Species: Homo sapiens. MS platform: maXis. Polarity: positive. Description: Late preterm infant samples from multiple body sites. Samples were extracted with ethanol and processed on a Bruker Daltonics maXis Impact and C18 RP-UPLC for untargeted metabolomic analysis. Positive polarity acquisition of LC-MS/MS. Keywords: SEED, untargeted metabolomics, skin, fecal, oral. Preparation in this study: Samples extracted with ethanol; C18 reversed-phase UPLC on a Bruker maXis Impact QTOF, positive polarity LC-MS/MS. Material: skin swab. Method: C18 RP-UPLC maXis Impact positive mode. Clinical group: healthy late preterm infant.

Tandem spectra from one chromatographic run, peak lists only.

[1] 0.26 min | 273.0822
> 60 %: 143.0187, 161.0301, 173.0301
25–60 %: 155.0194, 185.0319, 203.0433
5–25 %: 97.0302, 119.0196, 131.0180, 144.0204, 162.0325, 174.0328, 175.0270, 245.0476

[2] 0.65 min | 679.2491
> 60 %: 365.1362
25–60 %: 337.1043
5–25 %: 338.1116, 366.1400
≤ 5 %: 163.0725, 339.1074, 367.1404

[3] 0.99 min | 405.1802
> 60 %: 217.0750, 245.0708
25–60 %: 199.0618, 263.0797
5–25 %: 181.0539, 218.0763, 227.0582, 235.0873, 246.0769, 264.0831
≤ 5 %: 149.0626, 341.1696

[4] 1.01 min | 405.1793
> 60 %: 217.0753, 245.0693
25–60 %: 199.0645, 235.0867, 263.0802
5–25 %: 105.0366, 149.0608, 200.0663, 218.0796, 227.0580, 233.0799, 245.0359, 264.0831

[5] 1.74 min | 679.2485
> 60 %: 365.1351
25–60 %: 337.1038
5–25 %: 338.1080, 366.1363
≤ 5 %: 139.0382, 367.1448

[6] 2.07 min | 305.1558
> 60 %: 305.1558
5–25 %: 137.0590

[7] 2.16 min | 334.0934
> 60 %: 149.0584
5–25 %: 105.0327, 150.0634
≤ 5 %: 106.0337, 137.0589, 197.0186

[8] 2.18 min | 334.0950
> 60 %: 149.0585
5–25 %: 105.0331, 150.0618
≤ 5 %: 178.9994

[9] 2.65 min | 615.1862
> 60 %: 337.1035
5–25 %: 301.0728, 338.1077
≤ 5 %: 261.0646, 302.0840, 339.1097

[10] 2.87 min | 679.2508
> 60 %: 365.1345
25–60 %: 337.1048
5–25 %: 181.0495, 338.1094, 366.1394
≤ 5 %: 243.0957, 339.1075, 365.0330, 367.1393, 521.1229

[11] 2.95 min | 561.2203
> 60 %: 249.0654, 387.1340
25–60 %: 231.0536, 337.1049
5–25 %: 213.0447, 250.0672, 388.1365, 389.1423, 527.1547
≤ 5 %: 232.0551, 267.0703, 321.1303, 338.1089, 405.1464

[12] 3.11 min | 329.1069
> 60 %: 149.0601
25–60 %: 105.0330
5–25 %: 98.9774, 116.9867, 134.9943, 151.0387, 158.9962, 167.0709, 181.0477, 185.0811, 187.0791, 193.1325, 204.0766, 211.1432

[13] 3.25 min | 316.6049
> 60 %: 149.0598
25–60 %: 105.0331
5–25 %: 150.0635
≤ 5 %: 95.0484, 98.9733, 106.0363, 110.9738, 151.0390, 159.0809, 167.0706, 181.0507, 187.0748, 232.0274, 249.1118

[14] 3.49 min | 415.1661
> 60 %: 245.0707, 263.0813
25–60 %: 227.0602
5–25 %: 189.0431, 209.0491, 246.0732, 264.0848, 281.0896, 415.1638
≤ 5 %: 167.0712, 171.0338, 173.0580, 228.0648, 247.0782

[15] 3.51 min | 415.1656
> 60 %: 245.0705, 263.0815
25–60 %: 227.0598
5–25 %: 209.0490, 246.0716, 264.0862, 281.0917, 415.1703
≤ 5 %: 189.0447, 205.0870, 233.0803, 235.1003, 265.0791, 315.0893

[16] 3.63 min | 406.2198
> 60 %: 406.2166
25–60 %: 403.7096
5–25 %: 89.0584, 105.0344, 133.0873, 144.0773, 149.0585, 167.0705, 177.1095, 196.0890, 233.0857, 285.0656, 403.2124, 404.2169

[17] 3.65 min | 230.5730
> 60 %: 105.0339, 197.0130, 215.0240
25–60 %: 149.0602, 179.0021
5–25 %: 77.0388, 95.0487, 106.0365, 150.0630, 160.9914, 163.0282, 198.0170, 216.0276
≤ 5 %: 145.0176

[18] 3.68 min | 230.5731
> 60 %: 105.0340, 197.0137, 215.0241
25–60 %: 149.0605, 179.0028
5–25 %: 77.0389, 95.0489, 106.0371, 150.0636, 160.9926, 163.0293, 198.0168, 216.0267
≤ 5 %: 181.0402

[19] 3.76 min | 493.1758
> 60 %: 301.0983
25–60 %: 285.0679, 319.1080
5–25 %: 151.0403, 197.0139, 215.0236, 233.0792, 257.1048, 267.0548, 281.1411, 283.0873, 283.1541, 302.1039, 303.0319

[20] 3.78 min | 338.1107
> 60 %: 179.0045, 197.0134, 215.0240, 285.0715, 338.1117
25–60 %: 105.0327, 199.0202, 221.0791, 336.1893
5–25 %: 109.1042, 123.0795, 167.0709, 195.1055, 319.2122

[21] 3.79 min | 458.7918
> 60 %: 233.0806
25–60 %: 133.0885
5–25 %: 89.0598, 105.0344, 144.0764, 149.0592, 177.1113, 215.0268, 234.0838, 249.1497, 251.1635, 285.0665, 457.2129, 457.2336

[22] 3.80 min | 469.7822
> 60 %: 467.2685
25–60 %: 89.0594, 133.0835, 261.1104, 468.2389
5–25 %: 102.0691, 131.0810, 134.0929, 197.0143, 233.0798, 259.0966, 262.1179, 337.1084, 449.2491

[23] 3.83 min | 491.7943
> 60 %: 89.0595, 133.0860
25–60 %: 144.0780, 177.1125, 233.0801, 281.1748, 301.0984
5–25 %: 149.0611, 166.0911, 221.1387, 267.1600, 285.0715, 303.0330, 319.1061

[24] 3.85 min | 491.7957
> 60 %: 89.0595, 133.0860, 177.1143
25–60 %: 102.0685, 233.0803, 267.0565, 279.1562, 283.1548, 285.0666, 303.0361, 303.1433, 489.2811
5–25 %: 166.0928, 265.1465

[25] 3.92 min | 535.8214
> 60 %: 133.0875
25–60 %: 89.0597, 144.0773, 177.1123, 337.1067
5–25 %: 166.0934, 181.0518, 188.1046, 221.1395, 233.0752, 277.1086, 283.1757, 325.1348, 533.2836

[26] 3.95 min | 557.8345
> 60 %: 133.0873
25–60 %: 89.0591, 124.0843, 144.0792, 177.1117, 277.0979
5–25 %: 166.0876, 178.1177, 221.1355, 259.0859, 283.1750, 337.1050, 349.1995, 555.2001

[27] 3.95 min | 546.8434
> 60 %: 337.1080
5–25 %: 89.0605, 133.0861, 233.0799, 338.1100
≤ 5 %: 124.0809, 134.0897, 144.0784, 177.1127, 335.1873, 339.1141, 545.2893

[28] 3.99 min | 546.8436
> 60 %: 337.1071
5–25 %: 233.0804, 338.1092
≤ 5 %: 124.0824, 133.0852, 146.0961, 177.1144, 234.0842, 335.1805, 339.1089, 545.2859

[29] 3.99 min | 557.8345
> 60 %: 89.0590, 133.0867
25–60 %: 124.0814, 177.1134
5–25 %: 102.0683, 146.0964, 149.0569, 166.0939, 233.0803, 259.0880, 277.0967, 337.1033, 347.1588, 349.1652

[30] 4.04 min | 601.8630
> 60 %: 133.0854
25–60 %: 89.0590, 144.0782, 177.1127, 407.0626
5–25 %: 80.0542, 166.0919, 175.0991, 210.1201, 291.1603, 337.1121, 365.1485, 409.0563, 598.3600

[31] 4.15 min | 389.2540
> 60 %: 389.2541
≤ 5 %: 125.0984, 165.0922, 189.1104, 215.0237, 217.0829, 219.0972, 227.1268, 247.0871, 285.0727

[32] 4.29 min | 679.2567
> 60 %: 365.1394
25–60 %: 337.1064
5–25 %: 335.1883, 338.1086, 365.1920, 366.1420, 367.1454
≤ 5 %: 336.1922, 363.1853, 363.2183, 365.2350, 366.2034, 367.2154, 369.2069

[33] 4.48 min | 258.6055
> 60 %: 105.0339
25–60 %: 163.0768, 197.0138, 215.0248
5–25 %: 106.0370, 160.9924, 179.0025, 216.0272
≤ 5 %: 95.0498, 164.0804, 209.0727, 211.0297, 229.0393, 233.0354

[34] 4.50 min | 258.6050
> 60 %: 105.0341
25–60 %: 163.0765, 197.0137, 215.0244
5–25 %: 106.0369, 160.9917, 164.0807, 179.0037
≤ 5 %: 95.0483, 193.0202, 211.0288, 216.0283, 229.0403, 233.0350

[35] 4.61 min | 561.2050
> 60 %: 313.0991, 323.0833, 341.0933
25–60 %: 215.0238, 295.0896
5–25 %: 179.0024, 197.0138, 237.0431, 261.1104, 277.0766, 296.0919, 314.1012, 324.0856, 559.3243

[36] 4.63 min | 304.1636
> 60 %: 215.0239
25–60 %: 179.0011, 197.0130, 269.1070, 287.1167
5–25 %: 105.0341, 112.9900, 149.0627, 160.9925, 191.0594, 231.0911, 247.0862, 251.0963, 288.1227

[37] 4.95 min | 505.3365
> 60 %: 505.3381
5–25 %: 227.1317, 233.0773, 261.1099, 503.3042
≤ 5 %: 163.0751, 181.1236, 245.1457, 285.0699, 293.1716, 301.1707, 503.2633

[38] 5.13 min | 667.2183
> 60 %: 353.1011
25–60 %: 337.1055
5–25 %: 338.1126, 354.1046
≤ 5 %: 227.1450, 335.1831, 337.1790, 351.2224, 353.2374, 355.1025, 365.1382, 549.2333, 622.0309, 665.3490

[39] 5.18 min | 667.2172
> 60 %: 337.1060, 353.1001
5–25 %: 338.1100, 354.1044, 609.2569
≤ 5 %: 227.1383, 335.1858, 335.2199, 336.1843, 337.1971, 339.1127, 353.2335, 355.1056, 549.2248

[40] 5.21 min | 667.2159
> 60 %: 337.1051, 353.1018
25–60 %: 549.2321, 609.2519
5–25 %: 227.1452, 228.1477, 287.1671, 335.1844, 338.1101, 353.1956, 354.1071, 429.1891, 489.2125, 610.2587

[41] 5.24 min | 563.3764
> 60 %: 563.3754
5–25 %: 561.3391
≤ 5 %: 125.0947, 143.0864, 227.1263, 245.1416, 251.1255, 261.1100, 337.1098, 353.1016, 354.1018, 387.2108, 397.2277, 561.2678

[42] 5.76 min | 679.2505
> 60 %: 365.1362
25–60 %: 337.1046, 366.1388
5–25 %: 338.1084, 677.3979, 677.4436
≤ 5 %: 267.1143, 363.1686, 367.2158, 369.2019, 371.2095, 437.2009, 438.2024, 641.2751

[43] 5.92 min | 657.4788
> 60 %: 338.1086, 339.1100
25–60 %: 337.1046, 340.1131, 341.1933
5–25 %: 117.0911, 189.1095, 227.1225, 334.0935, 345.1705, 415.2332, 469.2407
≤ 5 %: 125.0956, 397.2237

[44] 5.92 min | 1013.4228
> 60 %: 1013.4213
5–25 %: 893.3747, 953.3996, 954.4138
≤ 5 %: 391.2281, 392.2212, 451.2483, 511.2755, 695.2492, 695.2916, 696.2825, 894.3821, 895.3732, 955.4055

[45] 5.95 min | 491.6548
> 60 %: 334.0960
25–60 %: 105.0331, 149.0594, 475.1063
5–25 %: 150.0630, 197.0123, 215.0229, 267.0544, 285.0644, 335.0995, 371.0804, 389.0908, 476.1096
≤ 5 %: 179.0016

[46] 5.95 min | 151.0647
> 60 %: 105.0346
25–60 %: 95.0486
5–25 %: 77.0377, 106.0377, 149.0595
≤ 5 %: 78.0412, 96.0520, 107.0387

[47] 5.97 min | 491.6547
> 60 %: 334.0957
25–60 %: 105.0330, 149.0596, 475.1060
5–25 %: 150.0633, 197.0124, 215.0227, 267.0539, 285.0643, 335.0989, 371.0800, 389.0899, 476.1090
≤ 5 %: 179.0018

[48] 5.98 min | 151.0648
> 60 %: 105.0348
25–60 %: 95.0484
5–25 %: 77.0377, 106.0376, 149.0592
≤ 5 %: 78.0413, 96.0521, 107.0401

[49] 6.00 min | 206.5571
> 60 %: 105.0333, 197.0137
25–60 %: 179.0029
5–25 %: 95.0498, 106.0361, 117.0029, 150.9834, 160.9906, 168.9915, 198.0161

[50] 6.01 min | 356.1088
> 60 %: 149.0594
25–60 %: 105.0330
5–25 %: 119.0484, 197.0130, 215.0219
≤ 5 %: 150.0621, 160.9903, 163.0272, 179.0033, 198.0128, 267.0566, 268.0560, 285.0662, 311.0784

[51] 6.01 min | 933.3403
> 60 %: 619.2234
25–60 %: 620.2266
5–25 %: 469.0456, 621.2239, 637.2347
≤ 5 %: 373.2235, 451.0360, 470.0497, 622.2264, 623.2163, 638.2372, 639.2364, 669.3292, 670.3301

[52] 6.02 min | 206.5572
> 60 %: 105.0342, 179.0021, 197.0137
25–60 %: 150.9822
5–25 %: 77.0384, 95.0483, 116.9982, 160.9915

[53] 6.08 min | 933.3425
> 60 %: 619.2236
25–60 %: 620.2268
5–25 %: 469.0474, 621.2256, 637.2342
≤ 5 %: 373.2268, 451.0378, 470.0521, 622.2275, 623.2189, 638.2370, 639.2312, 660.2528, 669.3307

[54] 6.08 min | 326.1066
> 60 %: 105.0332, 149.0590
5–25 %: 150.0628, 181.0356, 199.0464, 200.0483, 207.0470, 225.0604
≤ 5 %: 106.0363

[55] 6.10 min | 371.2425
> 60 %: 149.0599
5–25 %: 97.1005, 105.0325, 107.0831, 109.1018, 125.0963, 171.0994, 189.1105, 245.0679, 263.0789, 371.2428
≤ 5 %: 197.0081, 319.1052, 369.2593

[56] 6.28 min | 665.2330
> 60 %: 337.1039, 351.1190
5–25 %: 338.1079, 352.1235
≤ 5 %: 335.2147, 339.1075, 349.2055, 353.1303, 367.1792, 369.1943, 371.2131, 373.2268, 663.3846

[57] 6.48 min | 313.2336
> 60 %: 149.0587
25–60 %: 105.0326
5–25 %: 150.0615, 313.2332
≤ 5 %: 95.0476, 97.0652, 106.0357, 111.0432, 125.0586, 153.0923, 215.0216

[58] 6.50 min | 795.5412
> 60 %: 795.5402
≤ 5 %: 175.0980, 793.3896, 793.4846

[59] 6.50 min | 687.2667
> 60 %: 345.1785
25–60 %: 347.1562, 365.1339
5–25 %: 346.1824, 366.1381
≤ 5 %: 163.0739, 289.1163, 291.0963, 335.1841, 347.2135, 348.1669, 353.1983, 357.1555, 417.6817

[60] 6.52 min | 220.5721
> 60 %: 105.0336, 215.0214
25–60 %: 150.9827, 197.0109
5–25 %: 77.0371, 95.0473, 106.0381, 151.9874, 160.9886, 168.9954, 170.9926, 178.9996, 209.0259, 216.0256

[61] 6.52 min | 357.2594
> 60 %: 105.0323, 163.0746, 357.2591
≤ 5 %: 77.0362, 95.0470, 106.0361, 135.0434, 149.0603, 164.0765, 215.0244

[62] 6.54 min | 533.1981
> 60 %: 105.0327, 163.0743, 362.1266, 503.1352
25–60 %: 504.1375
5–25 %: 164.0783, 197.0123, 215.0219, 363.1284, 399.1077, 505.1324, 521.1467, 531.3666
≤ 5 %: 359.0793

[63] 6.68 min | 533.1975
> 60 %: 105.0324, 163.0746, 362.1257, 503.1347
25–60 %: 301.1081, 399.1095, 504.1374, 521.1450
5–25 %: 164.0776, 215.0217, 363.1284, 381.0993, 400.1123, 522.1483

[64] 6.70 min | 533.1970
> 60 %: 105.0324, 163.0745, 362.1255, 503.1347
25–60 %: 301.1076, 399.1093, 504.1390, 521.1444
5–25 %: 164.0779, 197.0113, 215.0217, 363.1287, 381.0987, 400.1125

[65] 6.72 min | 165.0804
> 60 %: 105.0337
25–60 %: 95.0481
5–25 %: 77.0372, 106.0367
≤ 5 %: 78.0407, 96.0511, 163.0742

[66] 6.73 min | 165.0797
> 60 %: 105.0339
25–60 %: 95.0480
5–25 %: 77.0374, 106.0362
≤ 5 %: 78.0407, 96.0521, 163.0744

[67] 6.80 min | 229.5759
> 60 %: 105.0337, 215.0204
25–60 %: 179.0011, 197.0111
5–25 %: 56.9651, 77.0380, 95.0478, 160.9886, 216.0249
≤ 5 %: 163.0732, 198.0146, 211.0235, 217.0222

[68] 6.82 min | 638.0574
> 60 %: 133.0856
25–60 %: 89.0586, 121.0635, 144.0766, 166.0905, 177.1103, 247.2074, 291.2301, 407.2006, 451.2281, 495.2520
5–25 %: 124.0813, 337.2048, 636.3767

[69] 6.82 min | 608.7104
> 60 %: 133.0849, 177.1120, 605.4218
25–60 %: 89.0587, 121.0642, 124.0795, 144.0760, 166.0905, 247.2048, 291.2317, 407.2018, 451.2263, 495.2525, 606.4244

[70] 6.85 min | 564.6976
> 60 %: 89.0604, 121.0667, 133.0885, 177.1162, 247.2102, 561.4066, 562.4108
25–60 %: 144.0795, 147.0825, 291.2376, 407.2119, 451.2390, 495.2645, 561.4975

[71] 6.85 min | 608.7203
> 60 %: 605.4354
25–60 %: 121.0673, 133.0878, 144.0804, 177.1159, 247.2119, 407.2145, 606.4402
5–25 %: 89.0600, 102.0682, 166.0938, 291.2387, 451.2374, 495.2645

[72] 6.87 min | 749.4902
> 60 %: 133.0910, 247.2160, 746.4702, 746.9739
25–60 %: 89.0629, 144.0828, 177.1194, 291.2448, 747.4777
5–25 %: 121.0703, 124.0852, 166.0977, 407.2224, 451.2498

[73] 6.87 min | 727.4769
> 60 %: 133.0912, 247.2162, 724.4553, 724.9583
25–60 %: 89.0624, 121.0697, 166.0974, 177.1197, 291.2446, 725.4595
5–25 %: 102.0717, 124.0860, 144.0823, 451.2484

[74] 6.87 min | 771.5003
> 60 %: 771.4927
5–25 %: 133.0914, 177.1200, 247.2164, 291.2441, 768.4833, 768.9897
≤ 5 %: 89.0631, 124.0859, 144.0828, 166.0971, 407.2210, 451.2509, 769.4974

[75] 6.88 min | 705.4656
> 60 %: 365.1512
5–25 %: 133.0909, 366.1547, 702.4409
≤ 5 %: 89.0625, 121.0692, 144.0826, 163.0824, 177.1197, 247.2163, 291.2443, 367.1574, 702.9429, 703.4446

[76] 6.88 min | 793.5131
> 60 %: 793.5057
5–25 %: 133.0917, 177.1198, 247.2158, 291.2451, 790.4950, 791.0119
≤ 5 %: 89.0624, 144.0826, 166.0968, 188.1114, 221.1473, 451.2500, 791.5190

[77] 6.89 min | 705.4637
> 60 %: 705.4547
25–60 %: 365.1538
5–25 %: 133.0920, 247.2184, 366.1569, 702.4445, 702.9484
≤ 5 %: 89.0630, 121.0697, 144.0835, 177.1203, 291.2463, 451.2501, 703.4513

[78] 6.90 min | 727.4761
> 60 %: 727.4684
5–25 %: 133.0917, 247.2175, 291.2454, 724.4577, 724.9637
≤ 5 %: 89.0634, 121.0704, 144.0835, 166.0981, 177.1207, 407.2223, 451.2529, 725.4650

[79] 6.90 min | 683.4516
> 60 %: 133.0919, 247.2171, 680.4313, 680.9341
25–60 %: 89.0634, 121.0705, 124.0867, 177.1206, 291.2456, 681.4346
5–25 %: 144.0837, 166.0991, 407.2249, 451.2513

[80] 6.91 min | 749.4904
> 60 %: 749.4825
5–25 %: 133.0918, 247.2177, 746.4756, 746.9804
≤ 5 %: 89.0636, 121.0710, 144.0835, 166.0987, 177.1203, 291.2461, 407.2226, 451.2513, 747.4860

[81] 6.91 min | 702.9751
> 60 %: 133.0922, 365.1535
25–60 %: 89.0629, 121.0702, 144.0832, 166.0977, 177.1209, 247.2176, 291.2456
5–25 %: 124.0863, 147.0874, 165.0984, 451.2514, 495.2805

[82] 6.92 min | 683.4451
> 60 %: 683.4402
5–25 %: 133.0919, 247.2179, 680.4316, 680.9337
≤ 5 %: 89.0631, 121.0702, 124.0865, 144.0828, 166.0981, 177.1204, 291.2463, 451.2498, 681.4359

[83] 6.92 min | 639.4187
> 60 %: 639.4114
5–25 %: 133.0918, 636.4026, 636.9048
≤ 5 %: 89.0631, 121.0699, 144.0834, 165.0985, 166.0994, 177.1209, 247.2169, 291.2454, 451.2509, 637.4064

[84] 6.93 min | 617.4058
> 60 %: 617.3978
5–25 %: 133.0921, 614.3885, 614.8904
≤ 5 %: 89.0634, 121.0705, 144.0840, 177.1204, 247.2176, 291.2455, 407.2238, 451.2501, 540.0322, 615.3929

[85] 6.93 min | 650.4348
> 60 %: 133.0918, 247.2172, 337.1208
25–60 %: 89.0635, 121.0705, 144.0840, 177.1207, 291.2472, 407.2221, 451.2516, 495.2803, 625.3799, 647.4020
5–25 %: 147.0877

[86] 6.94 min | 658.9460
> 60 %: 133.0921, 247.2177
25–60 %: 89.0628, 121.0699, 144.0831, 166.0987, 177.1208, 291.2465, 407.2231, 451.2537
5–25 %: 102.0711, 147.0869, 165.0979, 188.1129

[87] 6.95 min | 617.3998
> 60 %: 617.3956
5–25 %: 133.0915, 614.3864, 614.8879
≤ 5 %: 89.0625, 121.0699, 144.0833, 147.0865, 177.1204, 247.2166, 291.2452, 451.2507, 540.0293, 615.3894

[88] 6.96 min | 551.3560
> 60 %: 551.3533
5–25 %: 133.0918, 247.2180, 548.3458, 548.8467, 549.3416
≤ 5 %: 89.0632, 121.0697, 144.0841, 165.0989, 177.1204, 291.2437, 451.2475, 549.6740

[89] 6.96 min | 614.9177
> 60 %: 133.0923, 247.2167
25–60 %: 89.0632, 121.0698, 144.0831, 147.0867, 166.0975, 177.1203, 291.2451, 319.2382, 407.2217, 451.2485
5–25 %: 102.0718, 495.2788

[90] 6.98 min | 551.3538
> 60 %: 551.3519
5–25 %: 133.0914, 548.3434, 548.8425, 549.3420
≤ 5 %: 89.0620, 121.0700, 144.0827, 177.1202, 247.2171, 291.2444, 407.2221, 451.2464, 549.6719

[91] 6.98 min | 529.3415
> 60 %: 529.3384
5–25 %: 121.0689, 133.0912, 247.2170, 526.3285, 526.8308
≤ 5 %: 89.0631, 147.0854, 165.0980, 177.1203, 291.2462, 407.2203, 451.2483, 527.3318
